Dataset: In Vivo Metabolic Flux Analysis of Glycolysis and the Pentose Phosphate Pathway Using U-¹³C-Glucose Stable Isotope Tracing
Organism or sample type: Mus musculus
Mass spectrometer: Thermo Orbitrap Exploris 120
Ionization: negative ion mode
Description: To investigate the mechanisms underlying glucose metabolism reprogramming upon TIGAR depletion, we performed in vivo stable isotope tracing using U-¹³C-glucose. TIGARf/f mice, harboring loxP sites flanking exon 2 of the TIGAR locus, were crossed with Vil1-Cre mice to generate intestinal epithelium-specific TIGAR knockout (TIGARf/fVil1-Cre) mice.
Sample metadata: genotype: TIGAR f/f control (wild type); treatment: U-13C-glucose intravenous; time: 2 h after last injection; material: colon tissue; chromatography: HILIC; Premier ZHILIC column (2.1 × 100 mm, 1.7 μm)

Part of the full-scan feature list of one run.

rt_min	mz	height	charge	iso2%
0.57	453.1584	4.3e5	-	-
0.57	576.2035	4.1e5	1	-
0.57	912.6326	4.0e5	-	-
0.57	79.9573	3.9e5	-	-
0.57	251.1289	3.6e5	-	-
0.57	624.2036	3.5e5	-	-
0.57	387.2540	3.0e5	-	-
0.57	283.1915	2.8e5	-	-
0.57	560.2085	2.7e5	-	-
0.57	344.2079	2.7e5	-	-
0.57	397.2596	2.6e5	-	-
0.57	561.3311	2.6e5	-	-
0.57	237.0802	2.6e5	-	-
0.57	576.2244	2.5e5	-	-
0.57	886.6177	2.2e6	1	20
0.57	221.0819	2.1e6	-	-
0.57	451.1430	2.0e6	1	-
0.57	134.0472	2.0e6	-	-
0.57	383.2439	1.3e6	1	-
0.57	296.0823	1.3e6	-	-
0.57	438.2990	1.1e6	1	-
0.57	369.2281	7.6e5	1	-
0.57	192.0700	6.3e5	-	-
0.57	329.1905	6.2e5	-	-
0.57	349.2384	6.1e5	-	-
0.57	327.2177	5.9e5	1	-
0.57	177.0921	5.7e5	-	-
0.57	498.2895	5.6e5	-	-
0.57	570.3411	5.0e5	-	-
0.57	598.3722	4.5e5	-	-
0.57	551.2546	4.3e5	-	-
0.57	381.2647	4.0e5	-	-
0.57	788.5079	3.5e5	-	-
0.57	872.6015	3.2e5	-	-
0.57	323.0595	3.0e5	-	-
0.57	496.3046	2.6e5	-	-
0.57	828.5761	2.5e5	-	-
0.57	301.1574	2.5e5	-	-
0.57	783.5782	1.2e6	1	18
0.57	89.0244	6.4e5	-	-
0.57	80.9652	5.3e5	-	-
0.57	331.2492	4.1e5	-	-
0.57	270.1169	4.0e5	-	-
0.57	408.2520	3.1e5	-	-
0.58	491.2106	1.7e6	1	-
0.58	550.1881	4.8e5	-	-
0.58	427.2621	4.4e5	-	-
0.58	508.2238	3.3e5	-	-
0.58	405.2644	9.1e5	1	-
0.58	201.0255	6.5e5	-	-
0.58	204.1241	5.9e5	-	-
0.58	465.2857	3.9e5	-	-
0.58	438.2624	2.8e5	-	-
0.58	487.2734	2.5e5	-	-
0.59	112.9856	8.6e5	-	-
0.59	451.3066	3.5e5	-	-
0.60	109.0295	5.0e5	-	-
0.61	242.1762	2.2e6	1	-
0.61	112.0517	8.6e5	-	-
0.62	117.9287	1.8e6	-	-
0.62	168.9893	1.2e6	-	-
0.62	112.9856	8.9e5	-	-
0.64	125.0356	3.4e5	-	-
0.66	159.9392	5.4e5	-	-
0.66	118.9269	5.1e5	-	-
0.67	469.1534	2.8e5	-	-
0.69	73.0295	4.9e5	-	-
0.69	135.8948	4.6e5	-	-
0.70	194.9058	7.5e5	-	-
0.71	168.9894	1.2e6	-	-
0.71	160.9355	7.1e5	-	-
0.72	241.0830	1.2e6	1	-
0.72	247.0282	3.2e5	1	-
0.73	235.9737	2.2e6	-	-
0.73	194.9058	8.9e5	-	-
0.74	135.8948	4.1e5	-	-
0.74	173.9866	3.4e5	-	-
0.75	168.9894	1.1e6	-	-
0.75	235.9737	2.3e6	-	-
0.76	160.9355	7.2e5	-	-
0.76	137.0244	2.9e5	-	-
0.77	194.9058	1.3e6	-	-
0.78	168.9894	1.2e6	-	-
0.78	201.0255	5.4e5	1	-
0.78	73.0295	4.0e5	-	-
0.79	271.9404	2.5e5	-	-
0.79	160.9360	7.5e5	-	-
0.79	161.9136	5.1e5	-	-
0.80	235.9737	2.4e6	-	-
0.80	229.9299	3.5e5	-	-
0.81	129.0557	7.6e5	-	-
0.83	114.9341	1.0e6	-	-
0.83	182.0459	7.6e5	1	-
0.83	113.0267	6.3e5	-	-
0.83	117.9287	2.5e6	-	-
0.83	118.9269	6.5e5	-	-
0.83	226.9608	2.8e5	-	-
0.84	606.3526	1.1e6	1	10
0.84	210.9453	8.3e5	1	-
0.84	188.0023	6.9e5	-	-
0.84	99.9258	4.2e5	-	-
0.84	339.9859	4.0e5	1	-
0.84	227.9587	3.7e5	1	-
0.85	293.1800	3.2e5	1	-
0.85	287.9799	3.0e5	-	-
0.85	634.3841	2.5e5	1	15
0.85	157.9009	5.8e5	-	-
0.85	115.0765	2.5e5	-	-
0.86	238.9128	4.1e5	-	-
0.86	158.9011	4.3e5	-	-
0.87	232.8592	1.5e6	-	-
0.87	233.8973	7.8e5	-	-
0.87	209.8529	6.3e5	-	-
0.87	73.0295	4.3e5	-	-
0.88	168.9894	1.1e6	-	-
0.89	111.0200	2.5e6	-	-
0.90	311.2228	3.1e5	1	-
0.90	141.0169	3.0e5	-	-
0.91	160.9355	6.3e5	-	-
0.91	118.9269	5.2e5	-	-
0.92	191.9838	3.4e5	-	-
0.92	117.9287	2.0e6	-	-
0.92	227.0674	9.6e5	-	-
0.92	114.9493	3.9e5	-	-
0.93	111.0200	4.8e5	-	-
0.93	326.9926	2.6e5	-	-
0.94	160.9355	6.7e5	-	-
0.95	118.9269	4.7e5	-	-
0.95	73.0295	4.2e5	-	-
0.96	149.0608	7.2e5	1	-
0.96	223.0360	3.2e5	1	-
0.96	194.9058	1.9e6	-	-
0.97	467.3015	5.5e5	-	-
0.97	233.0126	2.9e5	-	-
0.98	168.9894	1.1e6	-	-
0.98	218.8519	2.7e5	-	-
0.98	160.9360	5.7e5	-	-
0.98	199.8510	3.1e5	-	-
0.99	405.2645	7.5e5	-	-
1.00	118.9269	4.4e5	-	-
1.00	160.9360	5.2e5	-	-
1.02	214.8593	5.4e5	-	-
1.03	199.8510	3.2e5	-	-
1.03	217.8539	1.1e6	-	-
1.03	294.8311	4.9e5	-	-
1.03	168.9894	1.1e6	-	-
1.03	179.8826	2.5e5	-	-
1.05	257.0779	3.4e5	-	-
1.05	233.8671	3.0e5	-	-
1.05	153.9816	2.5e5	-	-
1.05	157.1234	2.6e5	-	-
1.06	160.9360	5.8e5	-	-
1.06	118.9269	4.4e5	-	-
1.07	203.0019	2.9e5	-	-
1.07	168.9894	1.0e6	-	-
1.08	235.9737	2.6e6	-	-
1.08	229.9298	4.7e5	-	-
1.08	203.0020	3.2e5	-	-
1.08	234.9758	2.0e6	-	-
1.08	261.0075	3.2e5	1	-
1.08	184.0695	2.7e5	-	-
1.09	154.9474	2.7e5	-	-
1.10	129.0194	4.1e5	-	-
1.10	168.9894	1.1e6	-	-
1.10	233.0126	6.4e5	1	5
1.11	140.0798	3.6e5	-	-
1.12	87.0087	9.6e5	1	8
1.12	90.0188	3.6e5	-	-
1.12	300.0051	7.1e5	1	-
1.12	185.0705	6.1e5	-	-
1.12	389.1218	3.8e5	-	-
1.12	640.2402	2.5e5	-	-
1.13	299.0071	4.7e5	-	-
1.13	405.0957	3.1e5	1	-
1.13	264.9810	6.0e5	1	-
1.13	205.0482	2.9e5	-	-
1.14	117.9289	1.2e6	-	-
1.14	73.0295	4.3e5	-	-
1.14	283.9916	3.8e5	1	-
1.15	183.0704	4.6e5	-	-
1.17	191.9838	3.0e5	-	-
1.17	115.0401	2.9e5	-	-
1.17	524.2994	2.2e6	1	-
1.18	234.9758	1.8e6	-	-
1.18	233.9725	7.3e5	-	-
1.18	175.0183	5.4e5	-	-
1.19	227.9972	4.3e5	-	-
1.19	118.9269	5.4e5	-	-
1.20	201.0255	7.3e5	-	-
1.20	304.9790	4.0e5	-	-
1.21	369.2282	9.1e5	1	-
1.21	135.8948	3.1e5	-	-
1.21	384.0254	3.0e5	-	-
1.21	302.0662	1.7e6	1	33
1.21	195.9058	4.1e5	-	-
1.21	114.9493	3.5e5	-	-
1.21	364.0203	3.3e5	1	-
1.21	348.0041	3.0e5	-	-
1.21	469.1535	3.0e5	1	-
1.22	326.1107	1.9e6	-	-
1.22	383.0280	1.4e6	1	-
1.22	114.9341	9.9e5	-	-
1.22	141.0169	3.6e5	-	-
1.22	514.2844	2.9e5	-	-
1.22	382.0303	8.0e5	-	-
1.22	118.9269	6.2e5	-	-
1.22	599.3203	6.1e5	-	-
1.22	507.2055	3.9e5	1	7
1.22	533.1863	2.8e5	-	-
1.22	358.9836	2.5e5	-	-
1.22	674.3770	5.7e5	1	12
1.22	160.9361	3.7e5	-	-
1.22	619.2889	3.6e5	1	-
1.22	522.2838	2.8e5	-	-
1.23	82.9541	1.4e6	-	-
1.23	168.9894	1.1e6	-	-
1.23	327.1139	3.0e5	-	-
1.23	73.0295	3.5e5	-	-
1.24	84.9512	6.7e5	-	-
1.24	112.0517	6.9e5	-	-
1.25	194.0128	4.1e5	-	-
1.26	112.0517	5.9e5	-	-
1.26	191.9838	3.4e5	-	-
1.27	134.0471	2.2e6	-	-
1.27	114.9493	3.6e5	-	-
1.28	141.0169	3.7e5	-	-
1.29	161.9136	3.4e5	-	-
1.29	211.9192	2.8e5	-	-
1.29	238.9128	2.7e5	-	-
1.30	147.0299	9.5e5	-	-
1.30	136.8919	6.4e5	-	-
1.31	294.8311	2.8e5	1	10
1.31	118.9269	3.8e5	-	-
1.31	129.0194	3.7e5	-	-
1.31	73.0295	3.6e5	-	-
1.31	147.0299	1.4e6	1	-
1.32	112.0517	6.7e5	-	-
1.32	271.9404	4.1e5	-	-
1.33	226.8303	5.8e5	-	-
1.34	126.9050	1.2e6	-	-
1.35	114.9341	1.1e6	-	-
1.35	201.0255	8.7e5	-	-
1.35	118.9269	5.8e5	-	-
1.35	161.9136	2.7e5	-	-
1.35	134.8947	2.5e6	-	-
1.35	168.9893	1.0e6	-	-
1.35	114.9493	4.1e5	-	-
1.36	111.0200	1.8e6	-	-
1.36	110.0248	1.8e6	-	-
1.36	201.0255	8.7e5	-	-
1.36	153.0306	8.7e5	-	-
1.37	159.9392	5.2e5	-	-
1.37	89.0244	5.1e5	-	-
1.37	94.9950	4.0e5	-	-
1.37	197.0229	3.3e5	-	-
1.37	114.9341	1.7e6	-	-
1.37	360.0008	1.2e6	1	-
1.37	168.9894	1.0e6	-	-
1.37	359.0031	6.7e5	-	-
1.37	325.0654	5.5e5	1	-
1.37	114.9493	5.2e5	-	-
1.37	325.0529	4.7e5	-	-
1.37	651.3499	4.6e5	1	16
1.37	203.0866	4.3e5	-	-
1.37	299.9799	3.2e5	-	-
1.37	566.0313	2.6e5	1	-
1.38	111.0200	2.4e6	1	2
1.38	306.0579	1.3e6	1	6
1.38	247.0757	1.3e6	-	-
1.38	140.0353	6.9e5	1	-
1.38	525.0877	5.7e5	1	14
1.38	360.9982	4.5e5	-	-
1.38	543.0514	3.7e5	-	-
1.38	509.1138	3.6e5	1	-
1.38	194.0492	3.0e5	-	-
1.38	85.0043	2.7e5	-	-
1.38	282.0490	2.6e5	-	-
1.38	487.1318	2.2e6	1	11
1.38	246.0723	1.6e6	-	-
1.38	152.0353	1.1e6	1	12
1.38	249.0824	6.7e5	-	-
1.38	112.9856	4.9e5	-	-
1.38	82.0298	3.5e5	-	-
1.38	118.9328	3.3e5	-	-
1.38	250.0858	3.3e5	-	-
1.38	544.0486	2.7e5	-	-
1.39	248.0790	1.4e6	-	-
1.39	201.0255	7.9e5	-	-
1.39	80.9652	4.0e5	-	-
1.39	153.0306	1.1e6	-	-
1.39	244.0595	3.9e5	-	-
1.40	194.9058	1.0e6	-	-
1.40	177.0338	9.7e5	-	-
1.40	401.0826	5.6e5	1	-
1.40	417.0567	5.1e5	1	-
1.40	210.0078	1.4e6	1	-
1.40	436.0178	8.6e5	-	-
1.40	435.0205	7.4e5	-	-
1.40	194.0129	1.3e6	-	-
1.40	202.0788	9.4e5	1	-
1.40	324.9770	7.7e5	1	-
1.40	572.0568	4.9e5	1	-
1.40	126.9050	3.6e5	-	-
1.40	437.0149	3.1e5	-	-
1.40	347.0010	2.9e5	-	-
1.41	379.1007	1.1e6	1	7
1.41	99.9258	6.0e5	-	-
1.41	340.9930	4.2e5	1	-
1.41	293.1799	3.7e5	-	-
1.41	197.0229	3.6e5	-	-
1.41	114.9341	2.0e6	-	-
1.41	92.0254	1.3e6	1	-
1.41	265.1479	1.2e6	-	-
1.41	118.9269	1.1e6	-	-
1.41	571.2889	4.8e5	-	-
1.42	92.0255	1.3e6	1	-
1.42	168.9897	9.4e5	-	-
1.42	73.0295	3.6e5	-	-
1.42	227.9255	3.4e5	-	-
1.43	136.0283	6.9e5	1	-
1.43	464.0253	3.3e5	-	-
1.43	235.9566	2.0e6	1	3
1.43	326.9895	1.5e6	-	-
1.43	309.0257	1.2e6	1	9
1.43	232.9620	1.0e6	1	-
1.43	217.0217	9.2e5	1	15
1.43	328.9848	6.9e5	1	-
1.43	656.9818	2.5e5	1	-
1.44	293.0517	2.2e6	1	-
1.44	486.0074	3.8e5	-	-
1.44	501.9814	3.0e5	1	-
1.44	194.9058	2.0e6	-	-
1.44	112.0517	1.1e6	-	-
1.44	192.0666	3.1e5	1	-
1.44	364.9452	2.7e5	-	-
1.45	250.9721	1.1e6	1	40
1.45	181.0506	7.5e5	1	-
1.45	365.9429	3.6e5	-	-
1.45	251.9699	1.6e6	1	-
1.45	121.0295	8.4e5	1	-
1.45	89.0244	5.5e5	-	-
1.46	154.9474	3.6e5	-	-
1.48	89.0244	4.7e5	-	-
1.50	168.9894	8.7e5	-	-
1.50	159.9392	3.9e5	-	-
1.51	101.0608	2.8e5	1	-
1.51	229.9299	4.8e5	-	-
1.52	234.9758	2.4e6	-	-
1.52	134.0472	3.2e5	-	-
1.52	211.9193	2.6e5	-	-
1.53	118.9269	3.6e5	-	-
1.53	114.9493	3.5e5	-	-
1.53	233.8672	2.7e5	-	-
1.54	73.0295	2.8e5	-	-
1.54	131.0714	9.2e5	1	10
1.55	118.9269	3.3e5	-	-
1.56	271.9404	4.4e5	-	-
1.56	191.9838	4.0e5	-	-
1.56	146.9659	3.3e5	-	-
1.57	168.9894	8.5e5	-	-
1.57	146.9660	7.8e5	-	-
1.58	161.9136	1.1e6	-	-
1.58	171.8853	7.8e5	-	-
1.58	106.9184	5.9e5	-	-
1.58	216.8803	2.7e5	-	-
1.59	235.8439	5.0e5	-	-
1.59	146.9660	4.0e5	-	-
1.59	236.8416	2.7e5	-	-
1.59	247.8923	2.3e6	-	-
1.59	106.9185	1.2e6	-	-
1.59	197.9064	1.1e6	1	46
1.59	225.9266	6.7e5	-	-
1.59	249.8920	5.8e5	-	-
1.59	241.9227	4.4e5	-	-
1.59	115.9207	3.9e5	-	-
1.59	73.0295	3.0e5	-	-
1.59	202.0788	8.2e5	1	-
1.59	217.8782	5.5e5	-	-
1.59	240.9249	5.0e5	-	-
1.59	203.0866	3.7e5	-	-
1.59	206.9745	3.0e5	1	20
1.60	161.9138	1.1e6	-	-
1.60	112.0517	7.5e5	-	-
1.60	168.9894	9.3e5	1	-
1.60	173.8824	2.6e5	-	-
1.61	142.9986	2.5e5	-	-
1.61	146.9660	8.6e5	-	-
1.62	201.0255	1.3e6	-	-
1.62	254.0154	8.7e5	1	3
1.62	194.9058	2.8e5	-	-
1.62	142.9986	4.2e5	-	-
1.63	134.8947	9.1e5	-	-
1.64	136.8917	3.0e5	-	-
1.64	114.9493	2.7e5	-	-
1.64	118.9269	3.2e5	-	-
1.64	71.0138	2.7e5	-	-
1.64	272.9345	2.5e5	1	-
1.64	142.9986	6.1e5	1	-
1.64	114.9341	6.0e5	-	-
1.64	111.0088	3.4e5	-	-
